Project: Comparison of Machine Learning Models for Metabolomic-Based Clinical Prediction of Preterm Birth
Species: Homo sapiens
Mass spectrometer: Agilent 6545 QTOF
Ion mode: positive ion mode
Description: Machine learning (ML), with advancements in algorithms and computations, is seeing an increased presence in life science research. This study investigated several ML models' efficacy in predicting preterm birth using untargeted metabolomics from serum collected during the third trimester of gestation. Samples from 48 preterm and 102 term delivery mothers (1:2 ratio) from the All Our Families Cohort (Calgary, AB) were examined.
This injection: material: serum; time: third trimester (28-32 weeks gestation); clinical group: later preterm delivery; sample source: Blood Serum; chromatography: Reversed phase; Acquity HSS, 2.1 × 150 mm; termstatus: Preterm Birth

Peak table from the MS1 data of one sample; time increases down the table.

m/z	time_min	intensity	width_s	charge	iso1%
899.533	4.91	1.4e3	16	1	72
703.413	4.91	1.2e3	13	-	-
809.473	4.91	8.4e2	14	-	-
998.081	4.91	6.6e2	11	2	77
483.289	4.92	1.7e3	3	1	23
865.007	4.92	7.0e2	10	1	59
268.151	4.92	2.2e3	3	-	-
182.087	4.92	8.8e2	7	-	-
572.861	4.92	7.3e2	15	-	-
639.386	4.92	6.8e2	17	-	-
340.177	4.93	1.9e3	4	2	34
657.368	4.93	1.4e3	4	-	-
594.844	4.93	8.8e2	14	-	-
182.190	4.93	7.5e2	3	-	-
217.154	4.93	2.6e3	4	1	17
865.506	4.93	8.0e2	12	1	44
199.094	4.94	2.1e3	4	-	-
345.187	4.94	8.7e2	7	-	-
383.195	4.95	1.8e3	3	1	23
649.876	4.95	1.4e3	15	2	92
583.350	4.95	9.6e2	14	2	60
627.894	4.95	9.0e2	13	-	-
712.418	4.95	6.2e2	19	1	59
205.096	4.95	2.1e3	5	-	-
327.140	4.95	1.0e3	12	-	-
178.086	4.95	1.0e3	4	-	-
920.539	4.95	7.3e2	13	2	80
169.086	4.95	6.6e2	6	-	-
572.360	4.96	1.1e3	14	-	-
435.218	4.96	1.0e3	5	-	-
191.115	4.96	8.1e2	3	-	-
803.481	4.96	6.8e2	15	-	-
654.382	4.96	6.1e2	26	-	-
191.067	4.97	4.4e3	3	1	9
465.265	4.97	3.6e3	5	-	-
205.084	4.97	3.2e3	4	1	9
705.412	4.97	1.7e3	16	-	-
566.329	4.97	8.9e2	4	-	-
683.928	4.97	6.5e2	11	-	-
636.371	4.97	9.7e2	18	1	42
109.064	4.97	7.7e2	4	-	-
802.480	4.97	7.4e2	18	-	-
279.181	4.98	2.1e3	3	1	19
140.095	4.98	1.7e3	3	-	-
213.146	4.98	1.1e3	3	-	-
382.187	4.98	1.0e3	3	2	47
814.481	4.98	9.1e2	14	-	-
705.912	4.98	1.4e3	13	2	50
694.418	4.98	7.9e2	14	-	-
466.268	4.98	6.8e2	5	-	-
628.394	4.98	6.7e2	16	2	49
760.945	4.99	1.5e3	15	2	107
683.426	4.99	7.6e2	17	-	-
179.063	4.99	2.2e3	4	-	-
873.515	4.99	6.3e2	21	-	-
231.122	5.00	1.5e3	4	-	-
196.094	5.00	9.0e2	6	-	-
747.439	5.00	7.2e2	21	1	57
164.557	5.00	6.9e2	3	-	-
750.452	5.00	6.3e2	17	-	-
207.099	5.01	1.9e3	6	-	-
873.016	5.01	9.1e2	13	-	-
761.947	5.01	7.2e2	15	2	72
175.073	5.02	1.2e3	4	-	-
701.392	5.02	8.4e2	3	-	-
213.110	5.02	6.2e2	5	-	-
816.480	5.02	2.0e3	13	2	72
372.224	5.02	1.1e3	3	-	-
362.189	5.03	1.9e3	4	2	31
872.013	5.03	1.5e3	11	-	-
691.413	5.03	9.6e2	21	-	-
925.548	5.03	7.0e2	19	-	-
281.098	5.04	6.1e2	11	-	-
111.080	5.04	1.6e3	4	-	-
153.090	5.04	1.0e3	5	-	-
255.120	5.05	2.4e3	4	1	13
181.084	5.05	1.5e3	4	-	-
235.093	5.05	1.3e3	5	-	-
805.480	5.05	6.5e2	18	2	64
361.182	5.06	1.9e3	8	-	-
872.515	5.06	1.6e3	15	-	-
114.091	5.06	1.4e3	4	-	-
879.521	5.06	6.6e2	17	-	-
928.048	5.07	1.4e3	13	2	72
272.154	5.07	1.2e3	5	-	-
823.486	5.07	7.4e2	15	-	-
404.201	5.07	7.3e2	3	2	48
983.081	5.08	1.0e3	13	2	137
401.176	5.08	1.7e3	4	1	18
221.114	5.08	1.3e3	9	-	-
359.166	5.08	7.6e2	4	-	-
392.232	5.09	1.7e3	8	-	-
275.171	5.09	1.4e3	7	-	-
150.090	5.09	1.4e3	12	-	-
479.244	5.09	6.4e2	6	-	-
244.107	5.09	6.1e2	3	-	-
251.184	5.09	2.7e3	6	-	-
177.088	5.09	2.3e3	4	1	14
927.548	5.09	1.5e3	14	-	-
858.505	5.09	6.3e2	27	-	-
149.551	5.09	6.1e2	3	-	-
384.203	5.10	1.4e3	3	2	39
239.089	5.10	4.8e3	7	-	-
145.070	5.10	1.8e3	5	-	-
509.291	5.10	1.8e3	5	1	27
335.136	5.10	1.7e3	5	1	16
281.173	5.10	6.3e2	3	-	-
934.552	5.10	6.1e2	17	1	92
279.083	5.11	1.6e3	3	-	-
167.593	5.11	8.0e2	5	-	-
259.151	5.11	6.1e2	3	-	-
232.984	5.11	3.4e3	8	-	-
124.557	5.11	2.5e3	7	-	-
189.088	5.11	2.4e3	3	1	14
389.213	5.11	6.9e2	7	-	-
104.043	5.12	1.4e3	6	-	-
212.059	5.12	1.3e3	7	-	-
984.584	5.12	6.0e2	17	-	-
207.062	5.13	2.7e3	3	-	-
287.145	5.13	1.8e3	12	-	-
426.213	5.13	6.5e2	3	-	-
267.994	5.14	1.3e3	8	-	-
483.292	5.14	1.1e3	4	1	34
594.359	5.14	9.2e2	4	1	41
157.133	5.18	6.1e2	3	-	-
406.215	5.19	1.6e3	3	2	28
163.549	5.19	8.1e2	3	-	-
313.124	5.19	2.3e3	4	1	15
164.104	5.20	1.7e3	3	-	-
553.318	5.20	1.0e3	6	1	34
131.085	5.20	7.3e2	3	-	-
224.125	5.20	1.0e3	3	-	-
240.120	5.21	3.1e3	3	-	-
267.155	5.21	1.7e3	4	-	-
253.104	5.21	1.4e3	8	-	-
567.296	5.21	7.4e2	5	-	-
405.207	5.21	1.8e3	8	-	-
188.083	5.21	6.7e2	4	-	-
251.124	5.23	3.9e3	8	-	-
135.044	5.23	1.1e3	4	-	-
208.130	5.23	9.4e2	6	-	-
167.106	5.23	7.8e2	4	-	-
291.111	5.24	3.3e3	10	-	-
131.107	5.24	6.0e2	7	-	-
207.158	5.25	2.5e3	11	-	-
217.106	5.25	2.1e3	4	-	-
318.195	5.25	7.8e2	9	-	-
235.141	5.25	6.9e2	2	-	-
589.310	5.25	6.8e2	6	2	66
194.117	5.25	5.9e2	4	-	-
123.057	5.25	2.2e3	10	-	-
403.192	5.25	9.5e2	3	-	-
709.775	5.26	4.1e3	3	2	61
698.784	5.26	3.6e3	3	2	66
717.757	5.26	2.7e3	3	2	69
720.766	5.26	2.7e3	3	2	71
255.120	5.26	2.5e3	8	-	-
428.229	5.26	7.6e2	3	-	-
283.114	5.27	1.6e3	5	-	-
130.123	5.28	1.3e3	3	-	-
386.240	5.28	1.2e3	5	-	-
497.308	5.29	9.7e2	7	-	-
383.202	5.29	6.6e2	5	-	-
321.130	5.29	2.8e3	8	1	14
227.088	5.30	1.3e3	4	-	-
611.323	5.30	9.7e2	4	2	42
210.146	5.30	7.3e2	3	-	-
223.072	5.31	6.9e2	6	-	-
237.109	5.31	1.3e3	6	-	-
353.119	5.31	9.2e2	4	-	-
261.109	5.32	1.7e3	4	-	-
327.140	5.33	1.6e3	4	-	-
449.233	5.33	1.3e3	8	-	-
450.240	5.34	9.6e2	4	-	-
231.023	5.34	1.0e3	4	-	-
186.148	5.34	7.5e2	4	-	-
223.093	5.35	1.8e3	8	-	-
245.114	5.35	1.3e3	5	-	-
633.336	5.35	7.8e2	5	2	63
285.131	5.37	2.7e3	6	-	-
265.104	5.37	6.9e2	6	-	-
719.443	5.37	6.2e2	4	1	54
171.049	5.37	6.0e2	3	-	-
243.119	5.38	1.8e3	4	-	-
215.065	5.40	1.1e3	9	-	-
447.218	5.40	1.1e3	4	-	-
218.211	5.40	1.5e3	3	-	-
655.349	5.40	7.5e2	5	2	64
219.098	5.41	4.1e3	3	1	11
359.202	5.41	6.1e2	8	-	-
331.171	5.42	1.1e3	12	-	-
197.116	5.42	1.5e3	3	-	-
523.307	5.43	4.0e3	6	-	-
127.538	5.43	6.3e2	2	-	-
619.749	5.44	2.8e3	3	2	63
638.723	5.44	2.7e3	4	2	65
197.078	5.44	1.9e3	4	-	-
630.740	5.44	1.4e3	3	2	62
369.150	5.44	9.8e2	4	-	-
219.060	5.44	6.0e2	4	-	-
111.080	5.44	3.9e3	10	1	9
493.259	5.45	9.0e2	8	-	-
247.085	5.45	1.1e3	4	-	-
107.070	5.45	6.1e2	3	-	-
209.114	5.46	3.6e3	4	1	14
163.133	5.46	2.9e3	3	-	-
524.310	5.46	7.7e2	7	-	-
101.043	5.46	7.4e2	4	-	-
241.104	5.48	1.2e3	5	-	-
359.007	5.48	1.0e3	3	-	-
312.177	5.48	9.2e2	3	-	-
223.169	5.48	3.3e3	3	1	14
279.119	5.48	1.3e3	9	-	-
386.240	5.48	8.0e2	3	-	-
608.376	5.48	7.3e2	5	-	-
391.033	5.49	7.2e2	3	-	-
235.094	5.50	1.0e3	3	-	-
309.166	5.50	1.1e3	7	-	-
123.080	5.50	1.1e3	4	-	-
95.086	5.50	7.1e2	5	-	-
191.067	5.51	2.3e3	4	-	-
165.067	5.51	8.7e2	4	-	-
180.033	5.51	1.2e3	4	-	-
268.085	5.51	1.2e3	4	-	-
259.118	5.51	1.0e3	3	-	-
291.179	5.51	9.7e2	3	-	-
491.244	5.51	9.6e2	3	-	-
160.057	5.51	6.4e2	4	-	-
233.075	5.52	4.4e3	3	1	10
208.086	5.52	4.4e3	3	2	24
415.162	5.52	3.3e3	2	1	16
171.102	5.52	2.9e3	3	-	-
139.006	5.52	1.9e3	4	-	-
223.130	5.52	1.7e3	10	-	-
421.179	5.52	1.6e3	3	-	-
125.541	5.52	1.6e3	4	-	-
125.096	5.52	1.2e3	4	-	-
284.056	5.52	7.7e2	4	-	-
603.266	5.52	7.7e2	2	-	-
335.143	5.52	7.0e2	4	-	-
283.049	5.52	6.4e2	4	-	-
153.090	5.52	6.3e2	15	-	-
135.048	5.52	8.2e2	3	-	-
406.248	5.53	1.7e3	9	-	-
230.098	5.53	8.1e2	3	-	-
567.333	5.53	2.5e3	6	-	-
309.130	5.53	2.4e3	4	1	19
156.560	5.54	1.1e3	3	-	-
497.307	5.54	7.8e2	5	-	-
215.128	5.55	2.7e3	4	1	11
233.137	5.55	1.4e3	3	-	-
345.187	5.55	9.9e2	10	-	-
277.101	5.55	1.2e3	6	-	-
568.336	5.55	6.4e2	6	-	-
537.286	5.56	7.4e2	7	-	-
375.197	5.57	1.4e3	9	-	-
101.059	5.57	9.2e2	7	-	-
235.153	5.57	9.6e2	5	-	-
403.228	5.57	6.2e2	10	-	-
234.992	5.58	6.1e2	3	-	-
160.991	5.58	4.3e3	4	-	-
202.017	5.58	2.2e3	4	-	-
329.155	5.58	1.3e3	11	-	-
217.989	5.58	8.7e2	3	-	-
305.098	5.58	8.7e2	4	-	-
355.135	5.58	7.0e2	5	-	-
208.034	5.59	1.4e3	4	-	-
339.017	5.59	6.2e2	2	-	-
283.151	5.60	1.6e3	12	-	-
197.115	5.60	1.4e3	4	-	-
206.114	5.60	7.5e2	4	-	-
267.155	5.60	6.2e2	6	-	-
249.109	5.61	1.8e3	11	-	-
231.170	5.61	8.6e2	4	-	-
611.359	5.62	1.3e3	7	1	27
281.098	5.62	8.4e2	5	-	-
285.166	5.62	3.4e3	3	1	13
205.083	5.62	1.4e3	9	-	-
312.149	5.62	1.4e3	11	-	-
109.101	5.62	7.8e2	6	-	-
535.270	5.62	6.6e2	3	-	-
271.114	5.63	2.5e3	5	-	-
321.130	5.63	1.4e3	6	-	-
238.141	5.63	2.4e3	3	-	-
131.001	5.63	1.9e3	4	-	-
221.078	5.63	1.6e3	3	-	-
99.080	5.63	1.0e3	4	-	-
217.081	5.63	1.0e3	5	-	-
210.101	5.64	3.2e3	2	2	22
135.554	5.64	2.3e3	3	-	-
275.079	5.64	2.2e3	4	-	-
188.000	5.64	6.2e2	4	-	-
292.069	5.65	1.1e3	4	-	-
191.128	5.65	9.1e2	3	-	-
172.028	5.65	8.2e2	3	-	-
208.130	5.65	1.6e3	9	-	-
161.065	5.65	6.9e2	4	-	-
265.140	5.66	1.4e3	5	-	-
307.150	5.66	1.0e3	6	-	-
303.119	5.66	9.3e2	4	-	-
213.110	5.66	2.4e3	6	-	-
167.118	5.66	2.0e3	5	-	-
419.223	5.66	1.6e3	9	-	-
186.221	5.66	7.7e2	5	-	-
177.088	5.67	1.0e3	6	-	-
234.111	5.67	8.7e2	4	-	-
250.140	5.67	6.8e2	4	-	-
267.120	5.69	1.5e3	13	-	-
128.107	5.69	1.0e3	4	-	-
655.385	5.69	7.5e2	6	-	-
416.314	5.69	6.8e2	3	-	-
198.149	5.70	1.9e3	3	-	-
475.206	5.71	4.0e3	3	1	25
239.124	5.71	1.4e3	5	-	-
291.114	5.72	5.9e2	5	-	-
207.158	5.72	2.4e3	3	1	13
494.300	5.72	1.5e3	8	-	-
325.155	5.72	1.4e3	4	1	22
199.094	5.73	5.9e2	7	-	-
333.143	5.73	4.4e3	4	1	15
192.066	5.73	9.5e2	4	-	-
139.111	5.74	8.4e2	3	-	-
267.155	5.74	6.0e2	9	-	-
287.145	5.74	2.6e3	10	1	11
130.065	5.74	7.4e2	4	-	-
232.093	5.74	7.4e2	3	-	-
176.070	5.76	1.2e3	3	-	-
463.250	5.76	1.5e3	8	1	27
253.140	5.76	1.2e3	7	-	-
245.174	5.77	1.3e3	3	-	-
397.145	5.77	8.6e2	6	-	-
153.127	5.77	7.1e2	3	-	-
355.125	5.77	1.4e3	3	-	-
224.126	5.77	9.0e2	4	-	-
98.984	5.78	4.5e3	3	-	-
299.144	5.78	1.0e3	8	-	-
301.118	5.78	6.2e2	3	-	-
241.140	5.78	1.0e3	13	-	-
155.046	5.78	9.9e2	3	-	-
387.129	5.78	9.6e2	3	-	-
361.201	5.78	6.7e2	6	-	-
210.112	5.79	3.9e3	3	1	11
195.099	5.79	3.5e3	4	-	-
310.200	5.79	1.1e3	6	-	-
311.109	5.79	6.1e2	4	-	-
301.161	5.79	1.4e3	11	-	-
246.094	5.79	6.5e2	4	-	-
227.125	5.80	1.1e3	8	-	-
343.135	5.81	1.7e3	3	-	-
257.098	5.81	8.4e2	18	-	-
238.141	5.82	3.6e3	3	-	-
200.127	5.82	1.4e3	3	-	-
309.129	5.82	1.3e3	4	-	-
327.176	5.82	9.5e2	5	-	-
300.216	5.83	9.1e2	3	-	-
249.109	5.83	2.1e3	5	-	-
269.099	5.83	1.8e3	5	-	-
359.008	5.83	1.2e3	3	-	-
206.115	5.83	8.5e2	3	-	-
274.140	5.83	7.3e2	4	-	-
507.276	5.84	1.2e3	9	1	26
99.080	5.84	4.0e3	5	-	-
161.064	5.84	1.8e3	6	-	-
136.056	5.84	1.5e3	6	-	-
112.990	5.84	9.2e2	5	-	-
310.153	5.84	6.1e2	2	-	-
482.189	5.85	4.8e3	3	1	17
434.158	5.85	2.9e3	3	1	25
191.128	5.85	2.8e3	4	-	-
247.085	5.85	2.4e3	3	-	-
405.205	5.85	1.9e3	3	1	24
188.000	5.85	1.9e3	5	-	-
202.112	5.85	1.6e3	3	2	35
297.171	5.85	1.3e3	3	2	44
425.211	5.85	1.1e3	3	-	-
281.097	5.85	1.1e3	3	-	-
307.156	5.85	1.0e3	2	-	-
343.066	5.85	1.0e3	3	-	-
251.089	5.85	9.8e2	9	-	-
219.098	5.85	9.7e2	7	-	-
321.122	5.85	8.8e2	3	-	-
419.194	5.85	8.8e2	3	-	-
156.068	5.85	8.6e2	6	-	-
223.048	5.85	8.0e2	3	-	-
291.050	5.85	7.5e2	4	-	-
290.044	5.85	7.1e2	6	-	-
337.093	5.85	7.0e2	3	-	-
297.060	5.85	6.3e2	4	-	-
292.069	5.86	4.2e3	5	1	8
235.092	5.86	1.9e3	7	-	-
71.086	5.86	1.6e3	5	-	-
218.087	5.86	1.5e3	3	2	31
212.097	5.86	1.4e3	3	-	-
237.109	5.86	1.2e3	7	-	-
117.091	5.86	6.0e2	3	-	-
155.038	5.86	1.1e3	4	-	-
229.075	5.86	9.7e2	4	-	-
377.046	5.86	6.4e2	6	-	-
375.234	5.87	4.2e3	7	1	17
295.114	5.87	1.4e3	4	-	-
